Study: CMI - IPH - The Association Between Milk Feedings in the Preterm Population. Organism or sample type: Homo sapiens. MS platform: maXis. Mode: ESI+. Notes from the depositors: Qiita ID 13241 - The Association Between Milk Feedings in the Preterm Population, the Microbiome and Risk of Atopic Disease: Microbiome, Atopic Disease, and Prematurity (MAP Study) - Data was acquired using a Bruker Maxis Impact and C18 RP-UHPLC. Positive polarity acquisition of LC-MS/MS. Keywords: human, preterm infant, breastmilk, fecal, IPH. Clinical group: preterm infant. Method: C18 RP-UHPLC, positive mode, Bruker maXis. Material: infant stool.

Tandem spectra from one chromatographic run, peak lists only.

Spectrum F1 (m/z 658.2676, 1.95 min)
211.0759 15
263.1074 3
270.1108 3
285.1151 12
286.1110 4
344.1491 100
345.1517 20
346.1556 3

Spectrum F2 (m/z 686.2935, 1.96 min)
211.0757 9
212.0812 3
285.1107 15
291.0964 4
344.1494 100
345.1526 34
346.1523 5
622.0176 3

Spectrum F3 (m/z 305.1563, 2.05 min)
137.0578 12
144.9551 5
164.9807 6
305.1558 100

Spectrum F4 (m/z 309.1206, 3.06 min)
153.0683 6
155.0853 12
165.0692 7
168.0569 4
169.0643 4
179.0881 5
181.0649 5
182.0724 3
183.0795 21
193.0659 4
202.0767 3
203.0851 3
207.0798 10
211.0748 100
212.0784 9
217.1008 5
220.0865 4
223.0738 4
225.0903 21
226.0941 5
231.0808 6
234.0860 7
235.0740 5
235.1144 5
245.0958 23
246.0995 4
247.0753 4
248.0834 7
249.0887 10
255.0770 6
261.0948 3
263.1063 35
264.1082 6
273.0897 11
274.0918 4
291.1010 10

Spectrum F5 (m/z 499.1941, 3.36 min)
158.9949 3
169.0980 5
181.0493 16
211.0776 7
225.0520 4
225.0937 3
249.0913 3
258.0833 3
267.0855 9
267.1568 7
268.1628 5
279.1358 3
325.0934 2
497.2307 2
499.1937 100

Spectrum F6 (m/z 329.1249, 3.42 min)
107.0491 8
137.0591 5
149.0589 12
152.0616 5
167.0853 7
169.0651 8
171.0798 5
181.0640 13
195.0808 7
197.0578 10
199.0752 82
200.0786 9
210.0665 6
211.0744 11
213.0543 13
213.0901 7
223.0752 100
224.0788 13
225.0546 54
225.0904 26
227.0697 28
231.0787 7
236.0801 5
237.0917 17
239.0708 5
241.0854 71
242.0903 7
249.0906 33
251.0702 6
251.1076 9
255.1014 6
267.1012 20
268.1066 5
275.1086 6
293.1167 20
311.1273 10

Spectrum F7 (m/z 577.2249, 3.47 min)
253.1072 3
255.1206 6
265.1425 6
267.1573 16
307.1499 8
337.1038 26
338.1048 4
365.1362 7
366.1437 4
577.2234 100

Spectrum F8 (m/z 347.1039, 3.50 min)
152.0301 9
159.0373 19
165.0707 15
168.0430 15
178.0473 9
183.0802 13
192.0432 11
195.0806 15
199.0747 23
207.0791 18
211.0746 100
212.0785 29
225.0917 18
237.0897 29
239.0550 8
241.0873 9
245.0926 17
249.0852 9
263.1078 10
273.0428 9
291.0994 24
292.1027 15
293.0472 11
297.0441 19
299.0591 22
300.0304 10
305.0594 9
309.0399 9
311.0605 24
311.1300 9
317.0694 9
319.0689 9
323.0592 12
327.0517 12
329.0699 12
337.0758 14

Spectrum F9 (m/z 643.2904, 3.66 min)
211.0750 100
212.0784 16
225.0907 10
237.0903 6
251.1064 10
253.0856 35
254.0890 7
261.1273 5
267.1008 4
269.1172 12
270.1198 3
275.1065 9
279.1377 17
280.1405 3
293.1171 14
294.1199 3
297.1479 4
311.1273 55
312.1310 13
329.1373 4
334.1319 8

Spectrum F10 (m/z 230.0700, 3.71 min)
77.0383 4
95.0490 6
105.0335 100
106.0367 9
147.9833 6
149.0594 57
150.0637 4
160.9916 10
163.0288 3
165.9941 4
179.0015 16
197.0121 18
202.0117 3
215.0222 17

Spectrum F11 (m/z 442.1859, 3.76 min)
183.0792 4
211.0748 39
212.0800 9
213.0887 4
225.0902 9
231.0995 8
233.0781 100
234.0829 11
235.0752 4
245.0973 5
249.0957 6
263.1082 7
266.1183 3
267.1198 5
271.0988 4
273.0877 6
285.0612 4
290.1170 3
291.1008 5
308.1312 7
309.1250 4
326.1374 15
353.1066 3
406.1685 4
424.1801 5
439.2666 4
442.1840 28

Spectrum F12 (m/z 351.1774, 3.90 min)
105.0315 23
149.0587 27
167.0698 22
235.0929 100
251.1262 21
277.1095 27
333.2035 44
349.1619 26
349.1984 69

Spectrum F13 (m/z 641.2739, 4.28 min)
123.0413 7
249.0921 12
277.1237 14
335.1848 9
337.1036 19
365.1376 9
469.1777 61
470.1837 28
483.1942 8
487.1911 100
488.1955 38
489.2000 7
501.1682 10
501.2026 18
505.2014 23
506.2043 11
510.2110 7
511.1918 13
512.1899 8
519.1881 11
525.2071 8
527.2192 17
529.2010 10
530.2023 6
533.2113 7
545.2105 7
551.2224 27
552.2222 15
553.2348 6
559.2157 7
569.2321 39
570.2361 22
571.2507 7
587.2425 37
588.2477 21
605.2507 12

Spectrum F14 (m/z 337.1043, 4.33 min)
105.0353 4
107.0843 4
193.1197 5
209.0748 6
211.0734 7
321.2518 4
335.1808 100
337.1037 37

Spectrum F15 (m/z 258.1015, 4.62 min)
91.0554 5
105.0337 100
106.0367 7
131.0003 7
131.0854 6
160.9917 19
163.0754 27
179.0002 32
197.0106 23
215.0231 40
233.0334 8

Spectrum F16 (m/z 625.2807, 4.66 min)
393.9699 4
475.9931 3
477.9894 5
540.0065 13
558.0175 5
622.0290 100
623.0314 25

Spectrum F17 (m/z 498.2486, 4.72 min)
135.1169 7
139.0052 6
163.0731 10
172.1346 8
181.0845 9
211.0756 62
212.0783 14
213.0868 7
223.0872 13
225.0889 11
237.0850 8
249.0911 16
250.0979 6
251.1028 9
261.1097 100
262.1178 9
263.1057 15
265.0889 8
266.1198 11
267.1577 7
269.1281 6
271.0955 9
285.1085 8
290.1188 9
291.0998 11
293.1662 8
308.1332 9
310.1328 7
313.0988 6
326.1360 19
369.1927 14
438.2292 7
480.2402 24
481.2419 12
495.2986 8
498.2498 67

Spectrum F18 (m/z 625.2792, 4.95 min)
393.9716 3
477.9890 5
540.0057 13
558.0168 4
622.0287 100
623.0322 24

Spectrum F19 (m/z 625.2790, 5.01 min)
393.9709 3
455.9865 3
475.9930 4
477.9887 5
540.0055 15
558.0164 4
622.0292 100
623.0324 24

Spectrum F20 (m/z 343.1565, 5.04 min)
95.0491 5
105.0337 100
105.0682 4
106.0352 12
145.0981 5
149.0126 4
149.0956 5
153.0244 5
163.0745 65
164.0786 6
171.0331 6
226.2163 9

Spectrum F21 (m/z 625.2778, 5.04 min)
393.9696 4
455.9876 3
475.9930 4
477.9890 5
540.0059 14
558.0179 5
622.0287 100
623.0319 25

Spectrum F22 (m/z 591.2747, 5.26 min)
122.0584 6
123.0395 5
131.0696 4
163.0741 5
180.1014 100
181.0819 4
181.1039 10
195.0991 6
225.0888 9
237.1039 5
239.0667 8
241.0816 5
249.0904 4
261.1035 6
265.0871 5
267.1194 4
277.1821 4
293.1169 8
301.1544 65
302.1553 12
305.1448 4
337.1110 7
343.1647 19
344.1724 11
351.2125 6
365.1437 5
401.2043 5
466.2346 16
467.2464 5
469.1709 7
495.1987 4
553.2361 5
571.2460 6
588.3195 4
589.2437 5
589.3319 5

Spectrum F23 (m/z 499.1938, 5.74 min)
123.0420 6
149.0590 8
149.1302 3
163.0774 3
164.0819 3
179.0184 3
181.0830 10
189.0407 3
221.1144 4
233.0760 6
234.0834 3
277.0690 6
289.1022 13
377.2332 6
437.2544 6
438.2446 4
497.1807 16
497.2678 7
499.1932 100

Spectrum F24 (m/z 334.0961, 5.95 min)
105.0336 56
106.0369 4
149.0595 100
150.0630 9
160.9904 8
179.0014 10
197.0121 12
215.0225 13

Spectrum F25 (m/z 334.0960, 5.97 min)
105.0337 59
106.0371 4
149.0596 100
150.0629 9
160.9908 9
179.0017 10
197.0119 12
215.0226 12

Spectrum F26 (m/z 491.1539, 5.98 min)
105.0335 68
106.0368 6
149.0597 99
150.0629 10
160.9909 10
179.0013 11
197.0117 13
215.0224 16
249.0433 6
267.0535 12
273.0758 3
285.0645 11
334.0957 100
335.0988 11
345.0644 6
371.0806 21
372.0836 6
389.0908 13
390.0938 3
475.1066 47
476.1097 15

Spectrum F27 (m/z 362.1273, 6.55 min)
105.0332 100
106.0358 7
160.9912 3
163.0749 78
164.0790 8
179.0012 3
215.0217 5

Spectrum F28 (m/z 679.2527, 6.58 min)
123.0417 5
209.0797 4
335.1851 5
337.1048 100
337.1607 4
338.1081 19
365.1354 81
366.1393 19

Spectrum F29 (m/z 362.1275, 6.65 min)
105.0335 100
106.0370 6
160.9915 7
163.0750 72
164.0784 7
179.0011 6
197.0113 8
215.0224 8

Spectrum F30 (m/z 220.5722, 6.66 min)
77.0386 8
105.0338 100
117.0020 7
147.9831 10
160.9908 45
165.9940 14
179.0014 52
184.0016 12
197.0124 78
215.0217 65
